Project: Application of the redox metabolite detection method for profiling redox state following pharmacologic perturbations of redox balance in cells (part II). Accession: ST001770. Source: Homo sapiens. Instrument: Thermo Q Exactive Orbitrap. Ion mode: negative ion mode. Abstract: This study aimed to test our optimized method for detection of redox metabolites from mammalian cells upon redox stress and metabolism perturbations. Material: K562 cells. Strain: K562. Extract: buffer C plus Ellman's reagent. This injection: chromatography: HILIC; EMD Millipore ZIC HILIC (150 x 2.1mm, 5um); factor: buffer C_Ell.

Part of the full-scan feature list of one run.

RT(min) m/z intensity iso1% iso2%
6.56 203.020 3.2e5 - -
6.56 74.025 2.5e5 - -
6.56 231.024 2.4e5 - -
6.56 98.025 1.7e5 - -
6.56 183.987 1.2e5 - -
6.56 213.997 8.6e4 - -
6.56 335.063 7.8e4 - -
6.56 84.046 6.2e4 - -
6.59 166.055 9.6e5 - -
6.59 338.074 7.7e5 14 3
6.59 119.035 4.1e5 - -
6.59 137.036 2.1e5 - -
6.59 286.920 1.7e5 - -
6.59 176.002 1.7e5 - -
6.59 203.104 1.1e5 - -
6.59 177.092 1.1e5 - -
6.59 344.041 9.9e4 - -
6.59 368.030 9.0e4 - -
6.59 394.993 7.4e4 - -
6.59 256.094 7.3e4 - -
6.59 360.056 6.6e4 - -
6.59 351.012 6.0e4 - -
6.63 203.068 9.6e5 7 -
6.63 112.988 3.2e5 - -
6.63 226.084 2.8e5 - -
6.63 169.098 1.6e5 - -
6.63 359.002 1.4e5 - -
6.63 280.044 1.3e5 - -
6.63 172.025 1.0e5 - -
6.63 460.901 8.5e4 - -
6.63 135.945 7.7e4 - -
6.63 268.044 7.5e4 - -
6.63 178.992 7.2e4 - -
6.63 250.034 6.5e4 - -
6.63 110.025 6.1e4 - -
6.63 381.971 6.0e4 - -
6.65 435.090 6.3e4 - -
6.67 146.082 3.9e5 - -
6.67 387.822 3.2e5 9 -
6.67 128.041 1.6e5 - -
6.67 282.252 1.2e5 - -
6.67 317.019 8.9e4 - -
6.67 265.044 8.6e4 - -
6.67 193.036 6.8e4 - -
6.67 185.022 6.8e4 - -
6.67 273.025 6.8e4 - -
6.67 318.738 6.0e4 - -
6.70 155.046 1.9e5 - -
6.70 190.010 1.6e5 - -
6.70 324.034 1.5e5 - -
6.70 189.088 1.5e5 - -
6.70 342.045 1.2e5 - -
6.70 153.031 9.3e4 - -
6.70 158.003 9.1e4 - -
6.70 820.576 8.7e4 - -
6.70 215.838 8.7e4 - -
6.70 150.042 8.5e4 - -
6.72 293.115 8.4e4 - -
6.74 318.933 7.2e5 7 -
6.74 259.130 4.3e5 - -
6.74 316.740 2.0e5 - -
6.74 389.820 1.6e5 - -
6.74 334.991 9.8e4 - -
6.74 215.068 9.5e4 - -
6.74 227.104 9.1e4 - -
6.74 74.991 8.5e4 - -
6.74 300.922 7.3e4 - -
6.74 608.976 6.6e4 - -
6.78 149.046 1.1e5 - -
6.78 172.992 5.6e4 - -
6.81 161.009 1.0e6 6 -
6.81 91.022 9.2e5 - -
6.81 246.062 8.5e5 12 -
6.81 353.037 2.3e5 13 -
6.81 593.960 1.8e5 25 14
6.81 116.929 1.5e5 - -
6.81 171.067 9.1e4 - -
6.81 130.051 6.6e4 - -
6.81 362.121 6.4e4 - -
6.81 296.476 6.3e4 - -
6.81 336.021 5.9e4 - -
6.85 117.075 7.4e5 - -
6.85 180.034 6.2e5 - -
6.85 372.061 1.2e5 - -
6.85 127.004 7.3e4 - -
6.85 157.026 6.5e4 - -
6.85 274.481 5.7e4 - -
6.85 206.047 5.6e4 - -
6.87 296.074 1.3e5 - -
6.88 99.009 9.0e5 6 -
6.88 112.988 5.2e5 - -
6.88 122.086 4.7e5 - -
6.88 192.034 4.7e5 - -
6.88 233.078 2.6e5 8 -
6.88 80.965 2.3e5 - -
6.88 143.046 1.6e5 - -
6.88 425.106 1.3e5 23 -
6.88 205.160 1.2e5 - -
6.88 354.051 1.1e5 - -
6.88 145.051 7.9e4 - -
6.88 384.098 7.2e4 - -
6.88 155.108 6.0e4 - -
6.92 121.030 9.3e5 - -
6.92 237.125 5.5e5 - -
6.92 384.062 4.0e5 - -
6.92 280.069 2.5e5 - -
6.92 159.067 2.4e5 - -
6.92 170.997 1.9e5 - -
6.92 194.991 1.8e5 - -
6.92 168.082 1.4e5 - -
6.92 118.076 9.4e4 - -
6.92 117.069 7.6e4 - -
6.92 395.001 6.9e4 - -
6.92 171.041 6.5e4 - -
6.92 158.046 5.9e4 - -
6.96 304.068 1.8e5 - -
6.96 366.051 1.7e5 - -
6.96 325.018 5.6e4 - -
6.99 81.046 2.9e5 - -
6.99 116.077 8.9e4 - -
6.99 105.046 7.7e4 - -
6.99 188.940 7.2e4 - -
6.99 242.080 7.0e4 - -
6.99 252.994 5.9e4 - -
6.99 152.023 5.8e4 - -
6.99 325.043 5.7e4 - -
7.03 213.002 1.5e5 - -
7.03 460.901 1.1e5 - -
7.03 387.019 1.0e5 - -
7.03 288.918 8.1e4 - -
7.03 228.013 5.7e4 - -
7.05 236.060 1.2e5 - -
7.05 343.029 7.3e4 - -
7.07 115.004 4.6e5 - -
7.07 405.030 1.9e5 16 -
7.07 173.057 1.4e5 - -
7.07 122.968 1.0e5 - -
7.07 129.014 7.2e4 - -
7.07 348.980 6.7e4 - -
7.10 166.055 1.1e6 7 5
7.10 100.986 3.0e5 - -
7.10 187.098 2.5e5 - -
7.10 143.072 8.5e4 - -
7.10 525.046 7.8e4 - -
7.10 94.993 7.5e4 - -
7.10 191.028 7.1e4 - -
7.14 289.029 1.1e6 13 6
7.14 233.031 1.4e5 - -
7.14 373.023 1.3e5 - -
7.14 245.039 1.2e5 20 -
7.14 294.994 1.0e5 - -
7.14 154.088 7.4e4 - -
7.14 123.902 6.8e4 - -
7.14 154.015 6.0e4 - -
7.14 108.004 5.9e4 - -
7.16 391.572 1.3e5 38 -
7.17 85.030 9.0e5 - -
7.17 355.001 1.7e5 11 -
7.17 170.028 6.3e4 - -
7.17 260.013 5.9e4 - -
7.19 369.008 9.9e4 23 -
7.21 226.997 1.0e6 10 -
7.21 784.155 3.4e5 32 -
7.21 115.053 1.6e5 - -
7.21 288.073 1.2e5 - -
7.21 152.981 1.2e5 - -
7.21 137.987 1.1e5 - -
7.21 226.072 9.5e4 - -
7.21 238.128 9.3e4 - -
7.21 411.142 9.0e4 34 -
7.21 151.002 6.1e4 - -
7.21 127.077 6.1e4 - -
7.21 290.945 6.0e4 - -
7.21 485.204 5.8e4 - -
7.21 114.023 5.7e4 - -
7.23 255.019 8.8e4 - -
7.25 99.009 8.1e5 - -
7.25 236.005 4.1e5 - -
7.25 120.070 4.1e5 - -
7.25 365.037 3.6e5 - -
7.25 208.986 3.0e5 - -
7.25 210.983 1.1e5 - -
7.25 177.041 7.9e4 - -
7.25 185.119 6.9e4 - -
7.25 219.969 6.3e4 - -
7.28 429.152 2.0e5 20 -
7.28 348.030 1.6e5 31 18
7.28 239.140 1.5e5 - -
7.28 187.109 1.1e5 - -
7.28 303.036 8.1e4 - -
7.28 96.978 8.0e4 - -
7.28 88.988 7.2e4 - -
7.28 244.083 6.2e4 - -
7.30 398.048 6.5e4 - -
7.32 101.024 5.0e5 - -
7.32 286.054 3.4e5 - -
7.32 427.087 6.7e4 - -
7.35 111.009 1.0e6 6 -
7.35 383.048 8.4e5 - -
7.35 351.075 7.5e5 11 -
